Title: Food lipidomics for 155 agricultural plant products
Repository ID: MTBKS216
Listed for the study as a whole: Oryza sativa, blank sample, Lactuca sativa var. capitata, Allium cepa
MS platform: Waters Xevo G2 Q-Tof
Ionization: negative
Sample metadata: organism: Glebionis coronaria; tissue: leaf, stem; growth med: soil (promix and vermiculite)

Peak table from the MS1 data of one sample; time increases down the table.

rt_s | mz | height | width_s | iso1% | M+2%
309 | 162.841 | 2.5e2 | 5 | - | -
310 | 981.537 | 4.5e2 | 8 | 81 | -
310 | 999.516 | 1.9e2 | 9 | - | -
311 | 979.557 | 6.2e2 | 9 | - | -
311 | 996.556 | 5.6e2 | 11 | - | -
311 | 931.500 | 5.2e2 | 8 | - | -
311 | 1006.534 | 4.8e2 | 12 | - | -
311 | 986.550 | 4.7e2 | 7 | - | -
311 | 1008.544 | 2.3e2 | 7 | - | -
311 | 1073.403 | 2.2e2 | 9 | - | -
312 | 1006.562 | 6.6e2 | 9 | - | -
312 | 199.807 | 4.6e2 | 6 | - | -
312 | 999.589 | 4.1e2 | 8 | - | -
314 | 936.522 | 4.4e2 | 8 | - | -
314 | 219.845 | 3.7e2 | 12 | - | -
314 | 1079.406 | 3.6e2 | 8 | - | -
314 | 1013.542 | 2.6e2 | 9 | - | -
314 | 974.549 | 2.3e2 | 10 | - | -
314 | 144.880 | 2.1e2 | 8 | - | -
316 | 1080.403 | 4.8e2 | 6 | - | -
316 | 221.846 | 3.2e2 | 8 | - | -
316 | 1097.479 | 1.5e2 | 9 | - | -
317 | 974.561 | 2.6e2 | 9 | - | -
318 | 1025.527 | 2.7e2 | 7 | - | -
318 | 796.604 | 2.5e2 | 7 | - | -
318 | 320.721 | 2.5e2 | 17 | - | -
319 | 1054.518 | 6.1e2 | 12 | 51 | -
319 | 980.552 | 5.5e2 | 7 | - | -
319 | 1003.546 | 5.3e2 | 10 | 56 | -
319 | 1014.564 | 4.2e2 | 10 | - | -
319 | 1011.566 | 2.8e2 | 8 | - | -
319 | 1071.381 | 2.3e2 | 6 | - | -
319 | 993.545 | 2.1e2 | 11 | 51 | -
320 | 810.612 | 5.8e2 | 7 | - | -
320 | 1027.585 | 3.5e2 | 7 | - | -
320 | 144.883 | 3.2e2 | 5 | - | -
320 | 1038.573 | 2.5e2 | 10 | - | -
320 | 1060.589 | 2.5e2 | 8 | - | -
320 | 1044.581 | 1.5e2 | 4 | - | -
321 | 764.603 | 1.4e2 | 3 | - | -
322 | 696.482 | 4.3e2 | 7 | - | -
322 | 654.604 | 3.5e2 | 5 | - | -
322 | 195.816 | 2.2e2 | 4 | - | -
322 | 221.841 | 2.2e2 | 5 | - | -
323 | 1488.021 | 2.3e2 | 3 | - | -
323 | 1112.535 | 5.2e2 | 6 | - | -
323 | 1035.573 | 4.0e2 | 4 | - | -
323 | 691.574 | 3.9e2 | 4 | - | -
323 | 1490.050 | 3.2e2 | 4 | - | -
323 | 182.838 | 2.4e2 | 2 | - | -
323 | 1041.556 | 2.0e2 | 7 | - | -
323 | 187.941 | 1.8e2 | 7 | - | -
323 | 322.715 | 1.5e2 | 3 | - | -
324 | 940.681 | 5.8e2 | 4 | - | -
324 | 669.455 | 5.6e2 | 2 | - | -
324 | 924.651 | 3.6e2 | 4 | - | -
324 | 883.544 | 3.4e2 | 7 | - | -
324 | 697.474 | 3.3e2 | 10 | - | -
324 | 743.621 | 3.2e2 | 3 | - | -
324 | 986.670 | 2.4e2 | 3 | - | -
324 | 1039.567 | 2.2e2 | 5 | - | -
324 | 884.638 | 4.3e2 | 3 | - | -
324 | 899.671 | 3.5e2 | 2 | - | -
325 | 100.934 | 4.6e2 | 5 | - | -
325 | 636.592 | 3.4e2 | 2 | - | -
325 | 898.655 | 2.3e2 | 3 | - | -
325 | 720.628 | 2.0e2 | 2 | - | -
325 | 158.977 | 5.7e2 | 3 | - | -
325 | 467.445 | 5.0e2 | 5 | - | -
325 | 813.628 | 3.9e2 | 3 | - | -
325 | 488.474 | 3.5e2 | 6 | - | -
325 | 692.622 | 3.2e2 | 6 | - | -
325 | 815.565 | 2.9e2 | 5 | - | -
325 | 780.615 | 2.7e2 | 3 | - | -
325 | 1006.522 | 2.0e2 | 3 | - | -
325 | 734.561 | 4.4e2 | 4 | - | -
325 | 750.630 | 2.5e2 | 3 | - | -
325 | 1111.527 | 2.2e2 | 2 | - | -
326 | 951.536 | 6.2e2 | 3 | - | -
326 | 974.726 | 3.1e2 | 2 | - | -
326 | 694.456 | 3.0e2 | 2 | - | -
326 | 822.582 | 6.3e2 | 2 | - | -
326 | 667.605 | 5.0e2 | 3 | - | -
326 | 823.604 | 4.6e2 | 2 | - | -
326 | 952.523 | 4.2e2 | 5 | 65 | -
326 | 1023.590 | 3.6e2 | 3 | - | -
326 | 672.465 | 4.2e2 | 5 | - | -
326 | 830.601 | 4.2e2 | 7 | - | -
326 | 751.628 | 4.1e2 | 3 | 43 | -
326 | 843.600 | 4.0e2 | 2 | - | -
326 | 764.579 | 3.8e2 | 3 | - | -
326 | 552.432 | 3.6e2 | 2 | - | -
326 | 824.544 | 3.0e2 | 3 | - | -
326 | 219.845 | 3.0e2 | 2 | - | -
326 | 187.945 | 2.3e2 | 2 | - | -
326 | 738.633 | 6.6e2 | 2 | 61 | -
326 | 195.813 | 3.9e2 | 2 | - | -
326 | 822.601 | 3.3e2 | 3 | - | -
326 | 853.601 | 2.7e2 | 3 | 68 | -
326 | 840.593 | 2.7e2 | 2 | - | -
326 | 898.665 | 2.6e2 | 3 | - | -
326 | 800.543 | 1.8e2 | 4 | - | -
326 | 221.846 | 1.6e2 | 2 | - | -
327 | 790.581 | 4.1e2 | 2 | - | -
327 | 552.420 | 2.9e2 | 3 | - | -
327 | 492.483 | 2.7e2 | 3 | - | -
327 | 975.725 | 2.5e2 | 3 | - | -
327 | 691.432 | 1.5e2 | 2 | - | -
328 | 144.881 | 2.9e2 | 8 | - | -
328 | 106.041 | 2.3e2 | 5 | - | -
328 | 670.439 | 1.6e2 | 4 | - | -
328 | 895.663 | 2.4e2 | 5 | - | -
328 | 123.056 | 2.2e2 | 6 | - | -
328 | 197.808 | 5.9e2 | 4 | - | -
328 | 322.713 | 2.1e2 | 3 | - | -
329 | 857.613 | 5.6e2 | 6 | 55 | -
329 | 1037.588 | 1.5e2 | 5 | - | -
329 | 719.459 | 4.1e2 | 4 | - | -
329 | 158.978 | 3.7e2 | 13 | - | -
329 | 843.612 | 2.4e2 | 4 | - | -
329 | 962.545 | 2.1e2 | 5 | - | -
329 | 783.607 | 1.7e2 | 4 | - | -
330 | 992.496 | 4.0e2 | 7 | - | -
330 | 137.008 | 1.8e2 | 10 | - | -
331 | 995.569 | 6.6e2 | 3 | 52 | -
331 | 1036.546 | 2.7e2 | 6 | - | -
331 | 324.714 | 2.5e2 | 2 | - | -
331 | 1454.006 | 3.5e2 | 5 | - | -
331 | 936.528 | 2.3e2 | 6 | - | -
332 | 1011.569 | 4.6e2 | 8 | 64 | -
332 | 1003.558 | 4.3e2 | 4 | - | -
332 | 199.805 | 2.9e2 | 5 | - | -
332 | 221.843 | 2.2e2 | 6 | - | -
332 | 219.846 | 2.1e2 | 11 | - | -
333 | 942.531 | 5.2e2 | 6 | - | -
333 | 961.551 | 2.9e2 | 10 | - | -
333 | 1014.578 | 2.8e2 | 8 | - | -
333 | 1031.554 | 2.4e2 | 7 | - | -
334 | 1423.981 | 4.9e2 | 3 | 120 | 73
334 | 826.622 | 3.3e2 | 9 | - | -
334 | 1023.582 | 2.4e2 | 6 | 64 | -
334 | 320.715 | 2.4e2 | 8 | - | -
334 | 1035.555 | 1.6e2 | 7 | - | -
335 | 981.538 | 5.3e2 | 7 | - | -
335 | 197.810 | 4.6e2 | 7 | - | -
335 | 931.503 | 3.9e2 | 7 | - | -
335 | 1036.570 | 2.9e2 | 6 | - | -
335 | 1027.562 | 2.1e2 | 5 | - | -
335 | 862.651 | 1.9e2 | 4 | - | -
335 | 1073.377 | 1.8e2 | 6 | - | -
335 | 986.551 | 1.5e2 | 8 | - | -
336 | 1006.534 | 6.4e2 | 7 | - | -
336 | 195.813 | 3.0e2 | 5 | - | -
336 | 995.578 | 2.8e2 | 5 | - | -
336 | 669.456 | 2.7e2 | 4 | - | -
336 | 1074.473 | 1.6e2 | 5 | - | -
336 | 485.282 | 1.6e2 | 3 | - | -
337 | 864.648 | 2.2e2 | 6 | - | -
337 | 843.592 | 3.1e2 | 7 | - | -
337 | 1026.586 | 1.5e2 | 3 | - | -
338 | 898.644 | 5.5e2 | 4 | 54 | -
338 | 952.523 | 4.2e2 | 4 | - | -
338 | 802.561 | 3.9e2 | 4 | - | -
338 | 886.678 | 3.6e2 | 6 | - | -
339 | 714.621 | 6.4e2 | 2 | - | -
339 | 873.624 | 6.4e2 | 5 | 38 | -
339 | 1053.733 | 2.2e2 | 3 | - | -
340 | 695.472 | 5.4e2 | 7 | - | -
340 | 713.605 | 4.9e2 | 5 | - | -
340 | 843.608 | 4.1e2 | 7 | - | -
340 | 856.603 | 3.6e2 | 2 | - | -
340 | 794.616 | 3.4e2 | 6 | - | -
340 | 686.591 | 3.2e2 | 6 | - | -
340 | 784.619 | 2.8e2 | 4 | - | -
340 | 802.546 | 2.5e2 | 4 | - | -
340 | 750.649 | 2.1e2 | 4 | - | -
340 | 828.586 | 1.5e2 | 7 | - | -
341 | 100.933 | 5.6e2 | 6 | - | -
341 | 768.639 | 4.3e2 | 4 | - | -
341 | 722.627 | 3.0e2 | 6 | 65 | -
341 | 756.644 | 2.9e2 | 4 | - | -
341 | 754.621 | 2.7e2 | 4 | - | -
341 | 694.461 | 2.4e2 | 5 | - | -
341 | 136.049 | 2.2e2 | 4 | - | -
341 | 729.631 | 2.1e2 | 5 | - | -
341 | 477.431 | 1.7e2 | 10 | - | -
341 | 976.737 | 6.2e2 | 3 | 59 | -
341 | 767.645 | 4.0e2 | 4 | - | -
341 | 697.474 | 3.8e2 | 7 | - | -
341 | 124.053 | 2.4e2 | 5 | - | -
341 | 535.470 | 1.5e2 | 7 | - | -
342 | 912.670 | 3.7e2 | 6 | - | -
342 | 720.588 | 2.4e2 | 5 | - | -
342 | 742.607 | 2.4e2 | 4 | - | -
342 | 669.465 | 2.4e2 | 3 | - | -
342 | 820.647 | 2.3e2 | 4 | - | -
343 | 752.645 | 6.5e2 | 5 | 49 | 30
343 | 770.633 | 4.5e2 | 5 | - | -
343 | 939.545 | 4.8e2 | 6 | - | -
343 | 977.727 | 3.9e2 | 5 | - | -
